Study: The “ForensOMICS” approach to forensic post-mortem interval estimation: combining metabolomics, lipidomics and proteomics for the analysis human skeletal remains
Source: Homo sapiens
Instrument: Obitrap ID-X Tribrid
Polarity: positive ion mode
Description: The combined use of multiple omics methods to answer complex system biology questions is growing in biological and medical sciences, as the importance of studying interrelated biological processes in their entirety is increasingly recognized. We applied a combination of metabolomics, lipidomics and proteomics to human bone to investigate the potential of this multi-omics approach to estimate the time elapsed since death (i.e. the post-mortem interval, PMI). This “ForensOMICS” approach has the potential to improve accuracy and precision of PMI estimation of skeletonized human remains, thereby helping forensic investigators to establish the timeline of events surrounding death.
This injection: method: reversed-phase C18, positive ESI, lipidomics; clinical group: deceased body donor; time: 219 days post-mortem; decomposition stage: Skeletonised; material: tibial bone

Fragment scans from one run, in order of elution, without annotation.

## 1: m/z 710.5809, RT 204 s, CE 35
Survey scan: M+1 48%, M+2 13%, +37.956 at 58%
mz = { 86.0971, 199.1823, 227.1776, 245.1884, 358.2741, 393.3523, 421.3474, 552.4430, 637.5328, 665.5283 };
intensity = { 1000, 109, 101, 748, 93, 325, 348, 364, 114, 222 };

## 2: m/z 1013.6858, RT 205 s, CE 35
mz = { 314.3037, 374.4522, 409.0717, 492.7101, 607.8646, 635.2358, 748.9296, 901.9817, 999.5761, 1013.6875 };
intensity = { 182, 184, 164, 196, 182, 215, 192, 177, 189, 1000 };

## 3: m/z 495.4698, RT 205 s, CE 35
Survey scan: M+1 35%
mz = { 71.0854, 88.8610, 89.0597, 105.0701, 119.1181, 259.2718, 322.1377, 370.1875, 425.3887, 495.4688 };
intensity = { 25, 22, 34, 31, 21, 20, 19, 22, 29, 1000 };

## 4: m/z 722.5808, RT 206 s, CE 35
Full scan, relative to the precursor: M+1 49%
mz = { 86.0971, 185.1665, 231.1726, 344.2585, 419.3681, 447.3635, 465.3740, 564.4433, 649.5331, 677.5285 };
intensity = { 1000, 148, 865, 133, 539, 551, 158, 435, 152, 340 };

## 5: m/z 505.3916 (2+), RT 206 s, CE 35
mz = { 133.0861, 134.0893, 173.4566, 173.4660, 177.1124, 221.1387, 221.6405, 362.2231, 362.7251, 503.3070 };
intensity = { 1000, 190, 617, 294, 420, 161, 152, 205, 230, 124 };

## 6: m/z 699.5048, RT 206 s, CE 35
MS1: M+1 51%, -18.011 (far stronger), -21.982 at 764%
mz = { 362.0627, 374.2680, 441.3477, 487.3527, 540.4146, 586.4200, 600.4369, 638.7663, 669.4961, 699.5048 };
intensity = { 25, 30, 40, 117, 32, 220, 37, 24, 26, 1000 };

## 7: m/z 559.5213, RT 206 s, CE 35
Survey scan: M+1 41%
mz = { 541.5105, 559.5209 };
intensity = { 80, 1000 };

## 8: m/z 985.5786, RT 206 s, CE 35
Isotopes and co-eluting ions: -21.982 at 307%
mz = { 102.0710, 196.8546, 237.2856, 459.3317, 655.3882, 753.2749, 756.4554, 802.4600, 869.5367, 915.5402 };
intensity = { 176, 209, 210, 280, 285, 265, 462, 643, 643, 1000 };

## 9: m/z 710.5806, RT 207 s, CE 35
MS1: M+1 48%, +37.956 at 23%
mz = { 86.0971, 199.1824, 227.1777, 245.1884, 393.3525, 421.3476, 439.3579, 552.4431, 637.5333, 665.5287 };
intensity = { 1000, 127, 100, 671, 366, 341, 124, 333, 121, 212 };

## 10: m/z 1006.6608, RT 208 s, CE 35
mz = { 219.0690, 219.1756, 337.2127, 355.1269, 653.2587, 709.3183, 739.1200, 828.5154, 841.8969, 874.9756 };
intensity = { 689, 993, 726, 811, 865, 786, 738, 743, 778, 1000 };

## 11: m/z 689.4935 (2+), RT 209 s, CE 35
mz = { 173.4566, 173.4662, 227.1757, 245.1865, 419.3644, 447.3602, 465.3695, 578.4535, 663.5428, 691.5331 };
intensity = { 847, 359, 263, 1000, 546, 651, 281, 416, 172, 346 };

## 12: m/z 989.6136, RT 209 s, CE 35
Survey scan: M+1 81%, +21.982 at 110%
mz = { 136.0757, 159.0921, 449.3532, 477.3477, 495.3572, 593.5737, 640.4146, 658.4273, 918.5645, 961.6184 };
intensity = { 502, 568, 540, 1000, 615, 405, 780, 477, 468, 818 };

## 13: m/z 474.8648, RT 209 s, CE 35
mz = { 87.0440, 89.0597, 95.0856, 136.9196, 190.0131, 288.0688, 373.7641, 405.7667, 429.4212 };
intensity = { 730, 1000, 827, 723, 649, 739, 692, 786, 804 };

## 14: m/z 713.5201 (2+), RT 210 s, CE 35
mz = { 173.4558, 173.4656, 487.3526, 521.7976, 554.4312, 570.4261, 600.4361, 683.5118, 713.5200, 764.3961 };
intensity = { 54, 47, 104, 17, 29, 24, 199, 32, 1000, 15 };

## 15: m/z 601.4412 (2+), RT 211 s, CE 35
mz = { 133.0860, 147.3580, 147.3689, 147.3781, 173.4548, 173.4644, 177.1121, 543.4882, 603.4236, 603.5473 };
intensity = { 689, 578, 348, 368, 663, 1000, 449, 502, 373, 639 };

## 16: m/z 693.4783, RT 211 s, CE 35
mz = { 86.0965, 99.9581, 181.8212, 246.1897, 414.9987, 428.5161, 449.3667, 457.9459, 653.5690, 693.4759 };
intensity = { 533, 91, 86, 115, 91, 88, 94, 91, 86, 1000 };

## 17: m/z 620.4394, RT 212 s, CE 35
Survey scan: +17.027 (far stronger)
mz = { 89.0598, 121.0650, 133.0862, 177.1131, 233.1908, 277.2167, 353.2561, 390.4094, 603.4109, 620.4433 };
intensity = { 293, 149, 243, 117, 173, 147, 134, 143, 224, 1000 };

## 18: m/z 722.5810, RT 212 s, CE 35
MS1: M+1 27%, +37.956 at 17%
mz = { 86.0971, 185.1666, 213.1618, 231.1726, 419.3683, 447.3631, 465.3736, 564.4429, 649.5329, 677.5270 };
intensity = { 1000, 169, 131, 729, 390, 429, 142, 454, 136, 302 };

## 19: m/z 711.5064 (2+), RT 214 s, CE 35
mz = { 173.4613, 374.2683, 441.3470, 487.3518, 570.4247, 600.4353, 683.5077, 713.4522, 713.5193, 713.5743 };
intensity = { 159, 30, 21, 99, 44, 189, 51, 37, 1000, 29 };

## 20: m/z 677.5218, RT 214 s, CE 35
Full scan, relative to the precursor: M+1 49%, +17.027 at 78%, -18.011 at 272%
mz = { 86.0965, 91.0279, 102.1229, 185.1647, 231.1706, 433.3801, 447.3605, 536.6895, 540.4601, 564.4369 };
intensity = { 1000, 175, 169, 197, 354, 246, 294, 212, 207, 221 };

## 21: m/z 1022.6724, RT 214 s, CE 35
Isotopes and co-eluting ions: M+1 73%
mz = { 136.0759, 159.0921, 419.3434, 437.3535, 455.3661, 465.3496, 483.3586, 628.4105, 647.8486, 977.6158 };
intensity = { 830, 738, 580, 798, 858, 946, 573, 898, 569, 1000 };

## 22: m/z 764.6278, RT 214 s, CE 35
mz = { 86.0964, 104.0862, 245.1868, 319.1907, 361.4351, 377.9344, 512.0595, 543.0518 };
intensity = { 542, 520, 713, 879, 1000, 822, 818, 807 };

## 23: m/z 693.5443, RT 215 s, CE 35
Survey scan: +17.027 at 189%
mz = { 86.0966, 118.8552, 222.9914, 237.7671, 286.2115, 410.9644, 449.3659, 623.4479, 693.5431 };
intensity = { 1000, 327, 363, 348, 334, 328, 423, 350, 718 };

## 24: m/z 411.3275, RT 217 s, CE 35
mz = { 69.0699, 83.0856, 118.0973, 142.0113, 145.1018, 147.1583, 191.1065, 370.0389, 411.3275 };
intensity = { 339, 138, 97, 106, 123, 94, 139, 123, 1000 };

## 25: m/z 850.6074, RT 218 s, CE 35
mz = { 110.0188, 144.0700, 225.1405, 253.9062, 494.5760, 498.3463, 633.4523 };
intensity = { 537, 590, 778, 749, 857, 1000, 803 };

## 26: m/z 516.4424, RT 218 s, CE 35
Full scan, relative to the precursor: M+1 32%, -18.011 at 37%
mz = { 152.0185, 210.8698, 215.0524, 309.3784, 400.3594, 401.8232, 423.8964, 428.3529, 498.8953, 516.4431 };
intensity = { 52, 46, 48, 48, 146, 46, 48, 93, 46, 1000 };

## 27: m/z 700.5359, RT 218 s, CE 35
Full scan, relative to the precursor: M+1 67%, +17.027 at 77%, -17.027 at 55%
mz = { 85.1017, 89.0604, 133.0871, 154.8970, 159.9678, 504.8348, 532.2617, 683.5400 };
intensity = { 230, 1000, 750, 266, 222, 237, 266, 445 };

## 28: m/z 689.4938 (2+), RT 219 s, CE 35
mz = { 173.4586, 199.1811, 245.1866, 333.5181, 419.3651, 447.3598, 578.4536, 674.5013, 691.4609, 691.5212 };
intensity = { 1000, 143, 338, 87, 331, 259, 137, 89, 114, 152 };

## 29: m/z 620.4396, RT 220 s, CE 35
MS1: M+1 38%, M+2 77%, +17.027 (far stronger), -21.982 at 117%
mz = { 89.0597, 121.1013, 133.0863, 147.0809, 277.2166, 390.4095, 478.8117, 527.7838, 603.4124, 620.4437 };
intensity = { 224, 106, 200, 94, 123, 104, 95, 93, 250, 1000 };

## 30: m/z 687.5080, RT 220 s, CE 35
mz = { 87.0441, 89.0597, 133.0861, 183.1024, 267.2896, 312.3267, 433.1236, 475.3523, 574.4198, 687.5051 };
intensity = { 101, 301, 198, 90, 96, 88, 92, 122, 257, 1000 };

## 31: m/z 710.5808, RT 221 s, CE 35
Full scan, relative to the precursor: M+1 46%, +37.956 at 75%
mz = { 86.0971, 185.1665, 213.1620, 231.1726, 344.2585, 407.3679, 435.3633, 453.3741, 552.4432, 665.5287 };
intensity = { 1000, 135, 138, 906, 128, 562, 483, 163, 411, 318 };

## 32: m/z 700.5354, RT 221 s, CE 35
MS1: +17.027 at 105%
mz = { 87.0446, 89.0604, 133.0869, 135.0812, 142.1329, 177.1139, 316.6560, 623.1693, 643.6218, 683.5370 };
intensity = { 358, 1000, 554, 271, 256, 259, 298, 276, 239, 295 };

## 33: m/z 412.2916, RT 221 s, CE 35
mz = { 67.0156, 87.0442, 91.0969, 115.8502, 124.1247, 138.1833, 162.8598, 185.0426, 284.3045, 351.2915 };
intensity = { 357, 1000, 373, 449, 495, 366, 384, 374, 397, 428 };

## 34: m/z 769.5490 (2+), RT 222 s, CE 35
mz = { 133.0861, 173.4574, 173.4668, 177.1125, 221.1390, 341.3423, 397.2436, 406.7240, 769.5472, 1212.8829 };
intensity = { 1000, 611, 125, 425, 381, 225, 112, 110, 197, 128 };

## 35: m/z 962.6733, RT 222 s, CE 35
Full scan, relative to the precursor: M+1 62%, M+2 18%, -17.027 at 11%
mz = { 163.1121, 413.6897, 415.1768, 471.2398, 527.3016, 581.2403, 637.3031, 731.4169, 749.4258, 962.6720 };
intensity = { 62, 61, 153, 125, 223, 91, 95, 104, 70, 1000 };

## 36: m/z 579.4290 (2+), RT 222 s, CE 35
mz = { 133.0860, 173.4549, 173.4644, 177.1125, 221.1387, 265.1656, 283.1767, 392.4286, 406.4424, 740.4669 };
intensity = { 1000, 538, 852, 530, 326, 149, 183, 149, 157, 182 };

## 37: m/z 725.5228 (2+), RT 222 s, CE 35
mz = { 133.0860, 147.3469, 147.3576, 147.3663, 173.4571, 173.4662, 177.1124, 221.1385, 708.5769, 1049.6432 };
intensity = { 1000, 168, 357, 188, 628, 229, 419, 290, 182, 182 };

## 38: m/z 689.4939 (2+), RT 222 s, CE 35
mz = { 173.4630, 184.0739, 231.1709, 245.1866, 433.3797, 447.3603, 461.3758, 578.4550, 691.4642, 691.5320 };
intensity = { 1000, 267, 432, 329, 282, 194, 208, 244, 273, 311 };

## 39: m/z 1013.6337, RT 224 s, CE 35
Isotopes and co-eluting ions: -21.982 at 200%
mz = { 604.2746, 620.4407, 705.4943, 721.4883, 745.3549, 767.4932, 820.5549, 866.5617, 969.5997, 1013.6292 };
intensity = { 27, 72, 23, 38, 21, 58, 38, 126, 22, 1000 };

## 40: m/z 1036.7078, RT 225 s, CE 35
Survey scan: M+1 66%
mz = { 120.0808, 207.1130, 217.0970, 318.1458, 336.1719, 389.2198, 417.2150, 546.2726, 564.2823, 582.2935 };
intensity = { 132, 89, 41, 101, 44, 85, 98, 40, 213, 1000 };

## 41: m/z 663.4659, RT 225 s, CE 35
mz = { 294.1175, 327.0797, 366.0193, 383.1432, 439.2034, 495.2690, 551.3312, 607.3948, 634.8943, 663.4691 };
intensity = { 20, 43, 21, 60, 43, 149, 81, 94, 20, 1000 };

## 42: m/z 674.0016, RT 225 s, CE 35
mz = { 85.8860, 87.0442, 89.0599, 133.0862, 459.2818, 460.2848, 509.7499, 550.0458, 628.4594, 661.5739 };
intensity = { 261, 427, 1000, 839, 347, 380, 370, 301, 373, 317 };

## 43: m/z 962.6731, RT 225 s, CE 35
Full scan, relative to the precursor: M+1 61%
mz = { 98.1280, 103.9414, 114.8544, 133.0860, 142.9506, 167.7985, 174.1656, 313.3099, 638.3008, 875.6641 };
intensity = { 290, 276, 345, 1000, 440, 495, 474, 598, 582, 588 };

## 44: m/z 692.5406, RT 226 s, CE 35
mz = { 86.0965, 110.8909, 126.0885, 152.1711, 184.0738, 425.1531, 462.3797, 528.5900, 619.2343, 692.5361 };
intensity = { 1000, 359, 367, 347, 614, 414, 488, 393, 354, 445 };

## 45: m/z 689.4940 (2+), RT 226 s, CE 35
mz = { 173.4612, 173.4674, 184.0736, 185.1649, 231.1708, 433.3807, 461.3752, 578.4536, 691.4655, 691.5263 };
intensity = { 1000, 130, 552, 99, 205, 193, 181, 200, 478, 370 };

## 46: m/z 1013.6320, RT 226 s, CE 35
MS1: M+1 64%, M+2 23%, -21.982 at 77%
mz = { 112.8513, 482.0456, 599.2883, 621.4422, 622.4473, 723.4945, 768.4977, 769.5019, 822.5654, 868.5662 };
intensity = { 302, 174, 190, 395, 396, 305, 303, 370, 249, 1000 };

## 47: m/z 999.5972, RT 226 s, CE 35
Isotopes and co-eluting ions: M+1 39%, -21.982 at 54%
mz = { 111.0647, 111.0683, 622.4016, 668.4058, 769.4675, 791.5939, 815.4727, 882.5513, 928.5565, 999.5961 };
intensity = { 17, 17, 28, 45, 61, 16, 77, 88, 79, 1000 };

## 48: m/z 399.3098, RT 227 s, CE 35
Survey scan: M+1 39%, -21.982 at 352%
mz = { 131.9194, 296.2951, 318.8457, 399.3093 };
intensity = { 18, 36, 17, 1000 };

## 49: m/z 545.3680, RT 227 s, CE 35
mz = { 116.0156, 178.1190, 487.3641, 527.4975, 545.3668 };
intensity = { 37, 34, 42, 86, 1000 };

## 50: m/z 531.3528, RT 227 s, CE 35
mz = { 253.8517, 504.5512, 513.4806, 531.3512 };
intensity = { 79, 99, 98, 1000 };

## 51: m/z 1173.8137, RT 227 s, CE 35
mz = { 382.1145, 404.9262, 447.2842, 1118.3306, 1133.2667, 1173.8070 };
intensity = { 30, 32, 32, 35, 30, 1000 };

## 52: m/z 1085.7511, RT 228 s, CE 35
mz = { 161.0574, 203.8979, 236.0619, 311.1710, 332.0263, 349.9575, 524.4434, 755.7367, 835.7155, 1085.7544 };
intensity = { 35, 39, 38, 39, 44, 43, 52, 41, 42, 1000 };

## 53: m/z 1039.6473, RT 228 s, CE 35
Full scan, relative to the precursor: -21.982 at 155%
mz = { 352.1645, 413.1821, 604.2734, 646.4560, 731.5105, 793.5109, 846.5740, 892.5772, 1021.6299, 1039.6459 };
intensity = { 23, 20, 27, 55, 36, 35, 37, 96, 21, 1000 };

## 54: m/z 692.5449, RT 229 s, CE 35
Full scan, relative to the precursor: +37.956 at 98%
mz = { 86.0965, 121.0113, 184.0737 };
intensity = { 731, 390, 1000 };

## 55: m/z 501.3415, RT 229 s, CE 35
mz = { 87.1231, 95.1101, 319.1370, 443.3370, 501.3409 };
intensity = { 40, 35, 69, 42, 1000 };

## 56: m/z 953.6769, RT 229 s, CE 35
mz = { 110.0546, 119.0529, 119.0720, 120.9299, 126.0615, 171.9431, 172.1069, 318.1891, 803.8700, 953.6754 };
intensity = { 35, 43, 35, 35, 32, 41, 38, 46, 47, 1000 };

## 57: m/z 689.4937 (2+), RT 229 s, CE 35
mz = { 147.3546, 147.3636, 173.4539, 173.4629, 184.0735, 231.1710, 631.4102, 691.4647, 691.5273, 691.6116 };
intensity = { 285, 175, 153, 699, 437, 148, 170, 1000, 463, 147 };

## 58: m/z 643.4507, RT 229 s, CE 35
mz = { 87.0443, 89.0597, 95.0856, 119.0213, 133.0863, 277.2179, 292.2031, 295.2278, 468.3794, 625.4264 };
intensity = { 539, 830, 540, 405, 748, 448, 442, 613, 435, 1000 };

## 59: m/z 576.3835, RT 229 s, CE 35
mz = { 89.0598, 121.0649, 133.0862, 165.0914, 233.1916, 238.8902, 277.2179, 294.2996, 382.7653, 559.3873 };
intensity = { 966, 475, 1000, 842, 556, 432, 680, 507, 367, 803 };

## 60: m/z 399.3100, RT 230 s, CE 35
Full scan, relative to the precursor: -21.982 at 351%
mz = { 76.9900, 99.8548, 119.0368, 129.0545, 174.9453, 191.8688, 234.8944, 234.9081, 296.2961, 399.3090 };
intensity = { 16, 15, 14, 15, 15, 14, 17, 14, 24, 1000 };

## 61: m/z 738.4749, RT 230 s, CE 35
mz = { 153.9510, 175.8968, 177.2028, 183.9196, 210.9785, 361.2948, 525.8699, 534.6321, 560.2272, 609.5601 };
intensity = { 654, 630, 607, 687, 784, 831, 1000, 780, 771, 709 };

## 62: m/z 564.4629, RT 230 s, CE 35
mz = { 89.0598, 115.0430, 133.0862, 177.1131, 252.2693, 295.2268, 376.3959, 378.3753, 546.4853 };
intensity = { 1000, 294, 712, 471, 880, 715, 698, 872, 524 };

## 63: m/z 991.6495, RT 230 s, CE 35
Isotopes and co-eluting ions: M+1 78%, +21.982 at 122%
mz = { 120.0809, 207.1134, 300.1351, 318.1455, 417.2149, 536.2866, 564.2831, 578.2970, 582.2936, 596.3092 };
intensity = { 196, 220, 110, 181, 157, 103, 354, 79, 1000, 207 };

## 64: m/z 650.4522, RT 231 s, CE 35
mz = { 119.1361, 123.1171, 170.8602, 480.1030, 571.9101, 650.4514 };
intensity = { 28, 34, 33, 34, 35, 1000 };

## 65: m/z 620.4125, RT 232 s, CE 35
mz = { 81.0700, 89.0597, 121.0651, 133.0862, 277.2167, 369.8662, 399.0591, 557.4575, 602.4246, 603.4127 };
intensity = { 388, 1000, 393, 648, 802, 337, 357, 358, 391, 932 };

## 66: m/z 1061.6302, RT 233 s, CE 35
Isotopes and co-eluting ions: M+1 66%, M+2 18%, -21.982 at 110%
mz = { 400.1655, 567.3792, 604.2738, 668.4407, 714.4466, 753.4952, 815.4949, 868.5579, 914.5621, 1061.6309 };
intensity = { 26, 23, 25, 64, 23, 27, 60, 43, 123, 1000 };

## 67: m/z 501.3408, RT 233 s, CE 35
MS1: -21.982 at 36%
mz = { 119.1501, 177.0492, 230.2334, 286.6842, 319.1378, 469.0812, 501.3412 };
intensity = { 36, 41, 44, 44, 49, 43, 1000 };

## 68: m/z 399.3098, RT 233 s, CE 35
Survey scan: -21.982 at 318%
mz = { 72.7274, 119.0993, 147.3412, 147.3508, 147.3599, 147.3707, 147.3797, 173.4606, 211.6519, 244.1734 };
intensity = { 118, 122, 150, 212, 387, 163, 117, 1000, 130, 132 };

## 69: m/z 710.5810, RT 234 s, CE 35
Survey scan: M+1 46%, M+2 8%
mz = { 86.0971, 87.1004, 89.0604, 133.0872, 217.1568, 218.1599, 423.3906, 451.3859, 568.4650, 667.5344 };
intensity = { 1000, 293, 694, 381, 656, 367, 378, 301, 462, 491 };

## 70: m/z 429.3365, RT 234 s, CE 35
mz = { 65.0956, 65.9957, 115.0581, 165.0914, 250.7352, 411.3631 };
intensity = { 494, 574, 552, 869, 514, 1000 };

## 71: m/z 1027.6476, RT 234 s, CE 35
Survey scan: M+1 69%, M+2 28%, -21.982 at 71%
mz = { 352.1639, 620.4417, 666.4486, 705.4908, 721.4893, 767.4947, 834.5732, 880.5789, 983.6232, 1027.6470 };
intensity = { 18, 64, 19, 22, 33, 54, 34, 112, 21, 1000 };

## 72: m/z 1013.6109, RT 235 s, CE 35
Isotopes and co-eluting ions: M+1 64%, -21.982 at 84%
mz = { 519.3574, 636.4153, 681.4366, 682.4206, 783.4834, 811.4797, 829.4890, 896.5671, 942.5734, 1013.6102 };
intensity = { 32, 37, 8, 50, 57, 10, 87, 71, 141, 1000 };

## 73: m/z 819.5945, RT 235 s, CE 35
mz = { 133.0864, 253.8045, 280.2819, 468.0701, 490.9180, 667.7562, 669.1535, 698.2643, 805.0193, 819.5900 };
intensity = { 423, 363, 357, 388, 365, 357, 389, 412, 363, 1000 };

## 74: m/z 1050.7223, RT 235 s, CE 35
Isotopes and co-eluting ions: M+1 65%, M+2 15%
mz = { 120.0807, 207.1129, 300.1347, 318.1454, 403.2358, 431.2295, 465.2137, 550.3021, 578.2983, 596.3090 };
intensity = { 146, 82, 53, 89, 99, 55, 43, 50, 248, 1000 };

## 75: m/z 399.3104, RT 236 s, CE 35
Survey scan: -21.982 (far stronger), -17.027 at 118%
mz = { 85.7703, 89.3593, 105.6162, 121.1015, 121.7924, 173.4550, 173.4644, 226.4754, 228.5087, 380.2512 };
intensity = { 125, 121, 121, 125, 127, 554, 1000, 125, 126, 126 };

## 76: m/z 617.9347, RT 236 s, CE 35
mz = { 115.0343, 155.0439, 209.7756, 250.2541, 291.3130, 332.2262, 350.2390, 466.2257, 557.5076, 600.4681 };
intensity = { 275, 266, 362, 745, 299, 1000, 419, 332, 658, 538 };

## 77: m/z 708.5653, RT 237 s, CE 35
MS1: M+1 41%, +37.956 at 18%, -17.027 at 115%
mz = { 86.0971, 185.1665, 217.1567, 330.2424, 447.3996, 475.3949, 495.2719, 592.4745, 663.5485, 691.5438 };
intensity = { 1000, 181, 983, 175, 629, 595, 142, 583, 249, 322 };

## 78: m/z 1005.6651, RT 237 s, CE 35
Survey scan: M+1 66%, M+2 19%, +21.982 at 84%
mz = { 120.0808, 207.1131, 300.1350, 318.1455, 403.2366, 431.2306, 560.2891, 578.2988, 582.2941, 596.3093 };
intensity = { 234, 215, 121, 235, 114, 139, 85, 333, 202, 1000 };

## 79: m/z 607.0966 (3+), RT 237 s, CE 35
mz = { 173.4572, 197.0997, 239.1105, 291.1781, 309.1890, 327.1996, 334.2415, 335.2450, 573.4529, 589.4708 };
intensity = { 136, 119, 162, 116, 1000, 414, 97, 116, 176, 152 };

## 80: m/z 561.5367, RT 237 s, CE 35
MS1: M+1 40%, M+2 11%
mz = { 543.5262, 561.5364 };
intensity = { 75, 1000 };

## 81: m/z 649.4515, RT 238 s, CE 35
mz = { 80.9496, 139.8424, 232.9981, 504.8108, 649.4506 };
intensity = { 27, 28, 33, 37, 1000 };

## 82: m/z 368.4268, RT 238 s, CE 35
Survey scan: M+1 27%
mz = { 85.0198, 90.0424, 90.9764, 107.1238, 135.9731, 200.2256, 368.4266 };
intensity = { 9, 8, 10, 7, 8, 9, 1000 };

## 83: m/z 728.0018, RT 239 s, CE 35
mz = { 89.0602, 133.0869, 178.1839, 186.8977, 212.0116, 435.9305, 456.4161, 544.4271, 557.3053, 569.3919 };
intensity = { 1000, 903, 769, 799, 869, 868, 846, 774, 827, 800 };

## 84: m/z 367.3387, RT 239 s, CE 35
mz = { 68.3578, 73.8243, 79.3842, 120.0317, 136.5036, 160.6872, 167.6412, 173.4552, 173.4647, 235.0357 };
intensity = { 204, 203, 197, 218, 213, 279, 239, 867, 1000, 214 };

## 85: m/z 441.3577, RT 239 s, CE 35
mz = { 71.0856, 89.0597, 117.0277, 142.1501, 407.4904, 434.2793, 441.3565 };
intensity = { 232, 656, 184, 209, 210, 214, 1000 };

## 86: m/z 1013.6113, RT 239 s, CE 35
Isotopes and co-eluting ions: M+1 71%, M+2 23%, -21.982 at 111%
mz = { 501.3467, 519.3572, 636.4152, 681.4371, 682.4205, 783.4833, 829.4890, 896.5670, 942.5733, 1013.6099 };
intensity = { 11, 37, 49, 9, 54, 65, 95, 65, 140, 1000 };

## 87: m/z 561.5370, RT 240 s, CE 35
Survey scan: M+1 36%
mz = { 543.5261, 561.5363 };
intensity = { 68, 1000 };

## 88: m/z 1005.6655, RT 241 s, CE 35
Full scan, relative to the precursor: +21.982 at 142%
mz = { 120.0808, 207.1131, 300.1353, 318.1457, 431.2289, 564.2828, 578.2994, 582.2929, 596.3094, 939.0287 };
intensity = { 416, 352, 156, 396, 144, 306, 254, 1000, 842, 122 };

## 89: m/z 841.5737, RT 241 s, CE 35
mz = { 235.0629, 317.3763, 361.1113, 364.7484, 412.9897, 571.6336, 627.4630, 750.5201, 765.3758, 819.5942 };
intensity = { 755, 885, 769, 734, 652, 789, 792, 844, 729, 1000 };

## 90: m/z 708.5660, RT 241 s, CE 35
mz = { 86.0971, 217.1568, 227.2030, 447.4001, 475.3946, 495.2718, 592.4754, 607.3964, 663.4609, 691.5427 };
intensity = { 761, 1000, 277, 479, 397, 283, 330, 280, 469, 274 };

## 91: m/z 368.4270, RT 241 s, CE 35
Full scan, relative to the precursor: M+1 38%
mz = { 106.0822, 119.0274, 158.1269, 188.0058, 368.4267 };
intensity = { 8, 8, 8, 7, 1000 };

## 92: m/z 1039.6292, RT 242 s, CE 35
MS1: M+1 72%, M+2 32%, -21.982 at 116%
mz = { 527.3640, 545.3735, 662.4301, 708.4354, 809.4995, 855.5039, 922.5838, 968.5883, 994.6335, 1039.6274 };
intensity = { 14, 30, 44, 58, 48, 66, 60, 120, 16, 1000 };

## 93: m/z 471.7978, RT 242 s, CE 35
mz = { 169.9911, 177.1129, 217.8941, 421.2766 };
intensity = { 800, 827, 989, 1000 };

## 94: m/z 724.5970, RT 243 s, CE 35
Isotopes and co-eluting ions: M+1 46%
mz = { 86.0971, 213.1619, 231.1726, 344.2582, 421.3839, 449.3789, 467.3896, 566.4586, 651.5489, 679.5441 };
intensity = { 655, 126, 1000, 166, 346, 546, 189, 587, 186, 431 };

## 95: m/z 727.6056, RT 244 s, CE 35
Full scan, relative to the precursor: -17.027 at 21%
mz = { 86.0971, 87.1005, 231.1725, 232.1758, 233.1776, 423.3897, 451.3856, 569.4672, 628.4719, 682.5535 };
intensity = { 1000, 390, 452, 356, 211, 237, 336, 303, 334, 444 };

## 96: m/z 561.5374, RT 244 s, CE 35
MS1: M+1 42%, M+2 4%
mz = { 173.4543, 173.4638, 543.5264, 561.5363 };
intensity = { 14, 33, 86, 1000 };

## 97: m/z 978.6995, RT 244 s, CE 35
mz = { 119.0723, 132.1548, 146.9416, 219.2743, 349.2971, 529.8478, 544.3062, 719.5699, 872.7056, 927.6697 };
intensity = { 495, 457, 512, 523, 606, 1000, 893, 613, 713, 678 };

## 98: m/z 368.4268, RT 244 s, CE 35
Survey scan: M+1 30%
mz = { 90.9765, 163.8555, 164.9201, 229.7474, 292.7679, 344.1134, 368.4267 };
intensity = { 21, 17, 19, 19, 20, 26, 1000 };

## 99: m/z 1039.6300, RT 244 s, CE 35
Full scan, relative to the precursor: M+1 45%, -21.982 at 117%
mz = { 110.1251, 150.0024, 378.0276, 456.2921, 531.0873, 800.6741, 855.4996, 922.5855, 968.5848, 1039.6289 };
intensity = { 22, 34, 37, 40, 43, 41, 59, 76, 109, 1000 };

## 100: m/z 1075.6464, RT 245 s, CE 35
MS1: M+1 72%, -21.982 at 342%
mz = { 400.1640, 424.0232, 497.2057, 549.2712, 668.4414, 769.4911, 815.4907, 928.5806, 1033.8982, 1075.6466 };
intensity = { 36, 33, 35, 33, 63, 38, 64, 126, 33, 1000 };

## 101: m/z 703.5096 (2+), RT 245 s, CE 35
mz = { 173.4596, 199.1807, 231.1707, 447.3961, 475.3911, 493.4018, 592.4691, 606.4850, 677.5582, 705.5497 };
intensity = { 375, 180, 1000, 675, 799, 201, 196, 347, 234, 250 };

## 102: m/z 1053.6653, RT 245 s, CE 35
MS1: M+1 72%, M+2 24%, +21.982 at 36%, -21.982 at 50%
mz = { 120.0808, 207.1135, 318.1458, 336.1733, 431.2306, 578.2994, 596.3090, 646.4575, 906.5903, 1053.6624 };
intensity = { 436, 112, 127, 79, 140, 363, 891, 120, 114, 1000 };

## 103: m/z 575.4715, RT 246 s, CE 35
mz = { 113.9084, 125.0718, 307.0756, 419.4910, 420.0800, 464.3829, 522.4749 };
intensity = { 879, 1000, 878, 822, 915, 823, 919 };

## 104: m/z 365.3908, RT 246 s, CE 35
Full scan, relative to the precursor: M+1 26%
mz = { 71.0605, 92.9153, 119.0574, 151.0966, 294.1486, 352.1034, 365.3906 };
intensity = { 9, 9, 8, 14, 9, 9, 1000 };

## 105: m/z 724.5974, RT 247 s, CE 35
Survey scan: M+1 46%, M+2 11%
mz = { 86.0971, 185.1666, 213.1619, 231.1726, 421.3841, 449.3790, 467.3897, 566.4590, 651.5491, 679.5441 };
intensity = { 1000, 195, 145, 944, 604, 558, 183, 513, 159, 397 };

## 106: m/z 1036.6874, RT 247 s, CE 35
mz = { 133.0862, 177.1123, 203.9535, 389.8834, 399.9393, 479.3632, 550.8038, 605.4011, 752.6986, 1019.7524 };
intensity = { 1000, 453, 330, 343, 349, 373, 363, 391, 331, 562 };

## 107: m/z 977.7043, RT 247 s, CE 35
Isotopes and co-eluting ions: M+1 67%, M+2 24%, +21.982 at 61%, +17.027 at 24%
mz = { 112.0758, 240.1339, 258.1452, 308.1733, 540.3156, 558.3254, 621.2587, 880.1454, 959.6951, 977.7028 };
intensity = { 154, 73, 77, 50, 458, 1000, 52, 51, 204, 379 };

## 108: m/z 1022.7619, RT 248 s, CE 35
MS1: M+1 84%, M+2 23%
mz = { 112.0757, 377.8425, 428.5244, 540.3160, 541.3182, 558.3261, 559.3281, 599.6588, 960.6931, 978.7044 };
intensity = { 104, 92, 96, 247, 186, 781, 754, 104, 451, 1000 };

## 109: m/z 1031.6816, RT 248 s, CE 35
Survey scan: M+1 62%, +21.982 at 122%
mz = { 120.0810, 207.1131, 300.1341, 318.1465, 403.2353, 431.2288, 564.2825, 578.2979, 596.3089, 741.6257 };
intensity = { 175, 194, 167, 153, 148, 132, 157, 504, 1000, 113 };

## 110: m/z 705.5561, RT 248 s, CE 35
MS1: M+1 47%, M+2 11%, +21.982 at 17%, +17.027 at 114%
mz = { 86.0971, 89.0604, 184.0750, 185.1665, 213.1620, 231.1725, 447.3998, 475.3948, 493.4058, 592.4754 };
intensity = { 1000, 79, 83, 78, 79, 591, 292, 549, 110, 127 };

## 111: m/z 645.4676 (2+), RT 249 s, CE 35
mz = { 133.0860, 173.4583, 175.0120, 184.0736, 235.2693, 358.5827, 358.8091, 620.4637, 647.5012, 647.6104 };
intensity = { 97, 1000, 83, 713, 78, 92, 86, 100, 116, 174 };

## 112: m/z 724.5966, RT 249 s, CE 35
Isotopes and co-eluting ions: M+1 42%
mz = { 86.0971, 213.1619, 231.1727, 344.2583, 421.3839, 449.3792, 467.3895, 566.4589, 651.5491, 679.5441 };
intensity = { 789, 149, 1000, 163, 436, 545, 186, 562, 168, 435 };

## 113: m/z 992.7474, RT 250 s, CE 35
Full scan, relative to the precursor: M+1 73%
mz = { 112.0758, 187.1442, 279.1461, 540.3156, 558.3262, 745.5588, 763.5740, 959.6915, 963.9575, 977.7036 };
intensity = { 116, 82, 54, 273, 1000, 49, 56, 317, 46, 743 };

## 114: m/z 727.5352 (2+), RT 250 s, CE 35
mz = { 147.3565, 173.4612, 402.2988, 469.3813, 515.3832, 614.4514, 628.4679, 682.5463, 697.5244, 727.5353 };
intensity = { 36, 82, 22, 22, 118, 113, 66, 34, 36, 1000 };

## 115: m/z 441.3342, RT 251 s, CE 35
mz = { 78.0701, 89.0599, 110.9636, 133.0862, 166.0568, 203.9868, 333.7408 };
intensity = { 555, 604, 586, 1000, 562, 638, 606 };

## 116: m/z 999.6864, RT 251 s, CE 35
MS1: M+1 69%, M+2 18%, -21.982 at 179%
mz = { 111.0743, 111.0791, 366.2126, 858.6110, 911.6332, 927.6635, 955.6583, 971.6873, 981.6752, 999.6848 };
intensity = { 12, 20, 10, 8, 10, 21, 70, 20, 31, 1000 };

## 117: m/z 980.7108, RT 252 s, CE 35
mz = { 178.9333, 191.9718, 212.0654, 399.9425, 434.7607, 537.6089 };
intensity = { 796, 734, 753, 875, 1000, 830 };

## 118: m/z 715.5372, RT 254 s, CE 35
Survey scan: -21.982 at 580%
mz = { 89.0602, 376.2868, 443.3660, 459.3589, 489.3714, 556.4492, 572.4440, 602.4565, 685.5301, 715.5412 };
intensity = { 14, 22, 27, 13, 131, 36, 48, 316, 43, 1000 };
